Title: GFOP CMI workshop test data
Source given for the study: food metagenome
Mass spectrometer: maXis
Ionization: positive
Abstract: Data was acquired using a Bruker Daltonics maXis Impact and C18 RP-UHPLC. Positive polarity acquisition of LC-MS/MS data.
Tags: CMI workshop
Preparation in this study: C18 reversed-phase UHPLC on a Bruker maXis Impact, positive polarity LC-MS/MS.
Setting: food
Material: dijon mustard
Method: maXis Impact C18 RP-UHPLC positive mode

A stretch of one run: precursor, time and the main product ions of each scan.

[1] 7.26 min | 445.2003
m/z,intensity
100.0217,46
119.0852,999
120.0882,114
135.0791,38
151.0574,100
165.9807,180
167.0515,29
217.1587,103

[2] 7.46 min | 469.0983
m/z,intensity
83.0360,37
83.0491,151
111.0802,74
119.0859,49
121.0645,130
125.0940,104
126.1033,84
135.0801,999
136.0861,211
137.0925,39
145.0586,40
147.0799,269
148.0579,41
159.0799,148
161.0972,56
167.0516,74
173.0953,178
201.1280,325
202.1317,79
216.1511,385
217.1506,59
234.1602,97

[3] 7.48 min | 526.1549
m/z,intensity
83.0494,89
111.0813,73
119.0858,46
120.0937,49
121.0643,72
125.0955,103
126.1009,100
127.1079,37
135.0795,999
136.0858,221
137.0901,38
147.0809,223
159.0795,63
173.0949,80
201.1262,210
202.1252,39
216.1512,564
217.1543,112
218.1588,40
233.1532,48
234.1608,270
282.1073,33

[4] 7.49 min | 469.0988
m/z,intensity
83.0496,72
107.0477,44
111.0763,67
119.0846,368
121.0630,117
125.0934,105
135.0793,999
136.0840,188
137.9525,49
147.0799,229
147.1191,46
159.0798,122
173.0952,139
174.0981,55
179.9977,52
201.1278,295
216.1187,47
216.1493,239
217.1556,158
452.1252,54

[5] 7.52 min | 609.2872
m/z,intensity
69.0703,44
119.0836,453
120.0905,59
125.1324,391
126.1351,51
151.0567,88
185.0397,29
205.1257,104
217.1563,101
218.1642,36
264.1074,999
265.1118,126
266.1018,88
283.1229,34
296.0779,442
297.0830,101
298.0753,30
328.0499,98
330.0681,380
331.0678,123
332.0634,72
606.4220,28

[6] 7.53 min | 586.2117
m/z,intensity
119.0840,77
121.1001,39
125.1324,49
173.0972,39
241.1544,51
254.1179,169
257.1498,136
258.1545,45
264.1025,75
266.1062,76
286.0882,364
320.0756,44
323.1108,999
324.1135,269
325.1078,90
332.0599,55
558.0181,41
586.2115,787

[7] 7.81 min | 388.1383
m/z,intensity
121.1010,55
220.0782,351
221.0782,53
233.0848,159
234.0919,103
248.1095,999
249.1151,178
265.0565,123
266.0699,51
372.1057,63

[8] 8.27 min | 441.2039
m/z,intensity
83.0488,40
93.0699,44
105.0675,22
119.0841,78
121.1006,999
122.1044,136
165.9809,36
219.1743,194
220.1729,26

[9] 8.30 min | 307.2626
m/z,intensity
95.0861,35
119.0470,31
147.0441,107
175.0385,257
176.0447,29
207.0644,269
208.0619,33
251.0902,999
252.0939,121

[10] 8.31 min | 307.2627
m/z,intensity
95.0855,34
119.0489,72
121.0982,37
147.0437,205
157.0371,62
164.0459,50
175.0379,346
176.0441,57
207.0649,340
236.0691,40
251.0919,999
252.0957,102

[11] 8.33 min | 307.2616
m/z,intensity
95.0862,27
107.0874,26
119.0498,63
147.0415,160
175.0379,278
176.0388,27
207.0642,298
236.0702,34
251.0917,999
252.0929,77

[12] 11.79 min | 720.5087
m/z,intensity
439.1986,91
440.2126,35
495.1873,34
495.2659,707
496.2680,244
551.3288,999
552.3317,384
553.3364,63
554.3392,34
607.3895,926
608.3923,450
609.3970,83
663.4534,773
664.4529,393
665.4598,79
685.4301,175
717.5469,32
717.6118,39

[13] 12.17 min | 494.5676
m/z,intensity
492.5538,35
494.5682,999

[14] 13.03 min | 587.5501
m/z,intensity
585.3918,21
587.5493,999
